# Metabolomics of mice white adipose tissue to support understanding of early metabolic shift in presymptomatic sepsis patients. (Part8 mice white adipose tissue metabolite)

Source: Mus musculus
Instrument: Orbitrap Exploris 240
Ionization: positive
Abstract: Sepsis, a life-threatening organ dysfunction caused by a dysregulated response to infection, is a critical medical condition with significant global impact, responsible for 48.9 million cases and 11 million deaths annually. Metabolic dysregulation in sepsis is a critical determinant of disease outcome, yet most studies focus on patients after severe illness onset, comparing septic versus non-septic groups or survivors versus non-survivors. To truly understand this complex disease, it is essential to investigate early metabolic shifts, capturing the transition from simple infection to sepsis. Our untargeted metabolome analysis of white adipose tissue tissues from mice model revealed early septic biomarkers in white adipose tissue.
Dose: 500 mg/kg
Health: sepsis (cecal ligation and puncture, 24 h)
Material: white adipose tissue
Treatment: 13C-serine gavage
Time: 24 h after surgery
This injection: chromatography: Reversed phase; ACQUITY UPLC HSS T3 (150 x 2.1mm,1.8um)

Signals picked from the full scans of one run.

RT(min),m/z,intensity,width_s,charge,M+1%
4.13,69.045,4.0e5,125,-,-
4.17,133.105,9.7e5,2,-,-
4.18,162.956,2.4e5,112,-,-
4.19,232.027,9.7e5,5,1,7
4.19,317.116,4.2e5,5,1,15
4.19,448.210,4.1e5,3,1,17
4.19,763.311,2.5e5,3,1,59
4.19,278.135,2.2e5,4,1,9
4.19,502.130,1.9e5,3,2,54
4.20,447.203,5.6e5,5,-,-
4.20,578.297,2.8e5,4,1,27
4.20,317.182,2.3e5,5,1,21
4.20,363.121,2.1e5,5,1,17
4.22,221.095,6.2e5,4,1,10
4.23,237.090,2.9e5,4,1,12
4.23,569.286,2.2e5,3,2,50
4.23,118.966,1.9e5,55,-,-
4.23,119.959,1.8e5,8,-,-
4.25,89.964,4.4e5,3,-,-
4.25,232.129,3.2e5,3,1,11
4.25,143.081,3.0e5,3,-,-
4.26,219.134,8.8e5,3,1,12
4.26,74.096,4.1e5,13,-,-
4.27,118.086,1.0e6,8,-,-
4.27,138.043,6.6e5,3,1,5
4.27,268.140,4.2e5,4,1,11
4.28,295.066,1.1e6,4,1,11
4.28,90.055,5.3e5,4,-,-
4.28,132.066,2.4e5,5,-,-
4.28,236.971,2.3e5,4,-,-
4.29,175.002,3.7e5,4,1,6
4.30,335.006,5.8e5,6,-,-
4.30,89.964,4.9e5,8,-,-
4.31,288.203,1.2e6,4,1,12
4.31,337.004,2.5e5,5,1,8
4.33,382.717,3.2e5,3,2,46
4.34,181.026,5.3e5,3,-,-
4.34,193.064,3.2e5,3,-,-
4.34,119.959,1.8e5,6,-,-
4.34,374.203,1.6e5,3,-,-
